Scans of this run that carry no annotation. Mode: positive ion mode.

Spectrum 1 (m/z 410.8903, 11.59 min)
1) 410.8875[1000]
2) 111.0425[526]
3) 89.0595[422]
4) 133.0580[262]
5) 195.0627[160]
6) 153.0931[95]
7) 320.1501[84]
8) 334.9561[76]
9) 227.0996[71]
10) 232.1267[71]

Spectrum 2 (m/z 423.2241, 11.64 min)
1) 423.2258[1000]
2) 89.0599[77]
3) 133.0857[39]
4) 177.1122[24]
5) 233.0677[18]
6) 183.0800[17]
7) 123.0386[16]
8) 67.0161[14]
9) 111.0400[14]
10) 393.8662[13]

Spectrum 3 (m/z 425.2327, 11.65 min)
1) 425.2323[1000]
2) 111.0431[211]
3) 154.0680[189]
4) 89.0593[167]
5) 149.0118[105]
6) 132.0580[96]
7) 87.0433[78]
8) 175.0576[75]
9) 217.0881[67]
10) 175.0972[67]

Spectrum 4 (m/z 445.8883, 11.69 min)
1) 430.8853[1000]
2) 233.0706[524]
3) 415.8741[406]
4) 401.2003[348]
5) 416.2107[327]
6) 431.2201[305]
7) 189.0439[257]
8) 277.0960[237]
9) 259.0838[170]
10) 234.0721[146]

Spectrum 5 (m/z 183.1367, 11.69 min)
1) 183.1364[1000]
2) 158.9021[845]
3) 123.1173[605]
4) 136.9342[602]
5) 56.9634[497]
6) 132.8976[442]
7) 87.0024[400]
8) 103.0133[275]
9) 135.0293[153]
10) 158.9387[42]

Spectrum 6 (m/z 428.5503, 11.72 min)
1) 160.0476[1000]
2) 233.0682[789]
3) 89.0608[774]
4) 139.0337[705]
5) 133.0838[684]
6) 138.0310[614]
7) 161.0430[458]
8) 334.8210[433]
9) 177.1111[430]
10) 182.0581[358]

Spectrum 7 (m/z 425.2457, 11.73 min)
1) 425.2513[1000]
2) 287.1734[19]
3) 243.1497[18]
4) 232.1283[15]
5) 133.0864[15]
6) 89.0613[14]
7) 276.1530[12]
8) 331.1925[11]
9) 399.4692[11]
10) 309.1947[11]

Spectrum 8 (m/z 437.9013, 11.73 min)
1) 437.9018[1000]
2) 89.0606[79]
3) 133.0869[27]
4) 166.0905[22]
5) 67.0160[20]
6) 218.1005[18]
7) 111.0438[17]
8) 262.1253[17]
9) 233.0721[13]
10) 196.0875[12]

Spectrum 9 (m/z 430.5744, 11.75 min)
1) 89.0602[1000]
2) 133.0857[305]
3) 131.0593[232]
4) 174.0722[226]
5) 152.0596[187]
6) 218.0971[139]
7) 196.0862[120]
8) 80.0552[100]
9) 138.0418[86]
10) 336.1592[75]

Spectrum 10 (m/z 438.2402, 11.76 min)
1) 438.2358[1000]
2) 89.0596[168]
3) 133.0855[63]
4) 67.0140[54]
5) 233.0676[45]
6) 423.2313[43]
7) 196.0846[38]
8) 221.1379[29]
9) 144.0776[27]
10) 284.1386[27]

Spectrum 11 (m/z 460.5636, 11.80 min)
1) 445.2276[1000]
2) 233.0693[440]
3) 445.8993[350]
4) 277.0973[248]
5) 111.0424[169]
6) 145.0191[129]
7) 365.1490[124]
8) 430.8890[118]
9) 446.2280[97]
10) 439.2344[96]

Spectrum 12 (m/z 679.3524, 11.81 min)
1) 656.3464[1000]
2) 656.8494[547]
3) 634.3318[73]
4) 233.0706[57]
5) 634.8333[42]
6) 176.1132[33]
7) 199.0972[32]
8) 189.0438[28]
9) 295.1743[27]
10) 436.2124[25]

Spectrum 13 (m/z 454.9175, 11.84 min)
1) 454.9172[1000]
2) 111.0417[238]
3) 67.0153[72]
4) 132.0581[38]
5) 195.0586[32]
6) 219.0809[31]
7) 89.0591[30]
8) 188.0899[28]
9) 204.0663[23]
10) 166.0869[22]

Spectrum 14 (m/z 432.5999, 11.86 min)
1) 243.1539[1000]
2) 199.1260[873]
3) 265.1644[804]
4) 133.0872[761]
5) 177.1125[536]
6) 221.1401[497]
7) 155.0962[491]
8) 279.8371[403]
9) 287.1769[229]
10) 420.1952[217]

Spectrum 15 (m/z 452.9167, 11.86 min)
1) 452.9108[1000]
2) 89.0589[117]
3) 133.0852[82]
4) 67.0155[80]
5) 144.0763[60]
6) 177.1109[56]
7) 437.9001[45]
8) 277.0948[40]
9) 218.0957[33]
10) 73.0282[26]

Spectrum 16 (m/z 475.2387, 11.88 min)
1) 475.2398[1000]
2) 459.9032[171]
3) 460.2387[42]
4) 459.2563[18]
5) 459.2121[14]
6) 464.9159[9]
7) 454.9049[6]
8) 469.2441[5]

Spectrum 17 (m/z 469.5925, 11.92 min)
1) 111.0439[1000]
2) 133.0853[518]
3) 195.0602[499]
4) 73.0635[427]
5) 177.1105[334]
6) 89.0594[314]
7) 188.1061[304]
8) 129.0934[295]
9) 350.6647[292]
10) 439.8977[250]

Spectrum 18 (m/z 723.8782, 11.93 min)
1) 700.3743[1000]
2) 700.8753[903]
3) 701.3762[366]
4) 233.0689[95]
5) 679.3608[78]
6) 678.3586[66]
7) 701.8806[56]
8) 678.8588[55]
9) 89.0597[52]
10) 321.1223[52]

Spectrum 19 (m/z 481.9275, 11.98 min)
1) 481.9285[1000]
2) 89.0599[91]
3) 133.0855[31]
4) 67.0157[28]
5) 144.0786[27]
6) 467.2506[27]
7) 166.0915[20]
8) 177.1120[16]
9) 284.1344[11]
10) 102.0670[11]

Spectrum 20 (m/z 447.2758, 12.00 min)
1) 447.2775[1000]
2) 287.1805[49]
3) 177.1126[45]
4) 243.1532[39]
5) 265.1642[34]
6) 199.1273[26]
7) 221.1385[22]
8) 133.0872[19]
9) 155.1016[17]
10) 80.0550[16]

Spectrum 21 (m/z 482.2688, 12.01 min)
1) 482.2640[1000]
2) 89.0594[100]
3) 133.0872[72]
4) 67.0151[52]
5) 177.1130[45]
6) 144.0775[25]
7) 80.0552[24]
8) 240.1120[21]
9) 467.2487[20]
10) 277.0893[18]

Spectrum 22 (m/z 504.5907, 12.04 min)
1) 489.2541[1000]
2) 489.5938[831]
3) 474.5787[543]
4) 474.9137[500]
5) 233.0724[281]
6) 475.2491[221]
7) 489.9265[202]
8) 277.0955[165]
9) 459.9041[150]
10) 145.0172[112]

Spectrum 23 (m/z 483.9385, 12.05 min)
1) 210.1156[1000]
2) 477.2972[828]
3) 133.0838[675]
4) 243.1534[674]
5) 199.0944[624]
6) 398.2426[588]
7) 275.1512[502]

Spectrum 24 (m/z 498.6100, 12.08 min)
1) 498.6102[1000]
2) 483.9295[12]
3) 493.2737[12]
4) 210.1109[10]
5) 491.9495[8]
6) 492.2680[6]
7) 483.2659[6]
8) 496.9857[5]

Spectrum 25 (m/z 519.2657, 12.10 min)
1) 519.2671[1000]
2) 503.9292[167]
3) 504.2661[165]
4) 504.6072[38]
5) 503.8756[17]
6) 511.8871[12]
7) 506.5814[12]
8) 489.2545[12]
9) 503.2528[9]
10) 512.9337[7]

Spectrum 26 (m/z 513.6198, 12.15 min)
1) 513.6207[1000]
2) 111.0410[46]
3) 195.0598[39]
4) 89.0597[30]
5) 498.6065[20]
6) 198.0842[17]
7) 175.0547[16]
8) 90.0633[14]
9) 188.1026[13]
10) 67.0160[13]

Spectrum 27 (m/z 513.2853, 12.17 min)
1) 513.2853[1000]
2) 497.9372[8]

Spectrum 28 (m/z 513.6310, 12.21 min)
1) 177.1147[1000]
2) 133.0862[864]
3) 89.0590[532]
4) 483.9557[432]
5) 298.1643[367]
6) 221.1406[354]
7) 213.7833[337]
8) 214.1244[336]
9) 433.9267[335]
10) 254.1401[305]

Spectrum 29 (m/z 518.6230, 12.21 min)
1) 518.6279[1000]
2) 89.0588[21]
3) 498.9675[20]
4) 133.0849[13]
5) 190.0961[10]
6) 219.0937[10]
7) 221.1434[10]
8) 243.1523[10]
9) 306.1539[9]
10) 406.2048[9]

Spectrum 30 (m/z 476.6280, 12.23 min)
1) 221.1382[1000]
2) 265.1670[515]
3) 155.0988[467]
4) 420.2679[404]
5) 309.6928[367]
6) 441.7656[349]
7) 294.8462[348]
8) 279.8426[315]
9) 124.0769[244]
10) 89.0594[230]

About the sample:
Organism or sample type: Mus musculus
Acquired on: 6545 Q-TOF LC/MS
Run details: extract: chloroform-methanol-water (1:3:1); material: bronchoalveolar lavage fluid; latitude and longitude as deposited: 40.00 N, 83.02 W; treatment: untreated; health: healthy
Study: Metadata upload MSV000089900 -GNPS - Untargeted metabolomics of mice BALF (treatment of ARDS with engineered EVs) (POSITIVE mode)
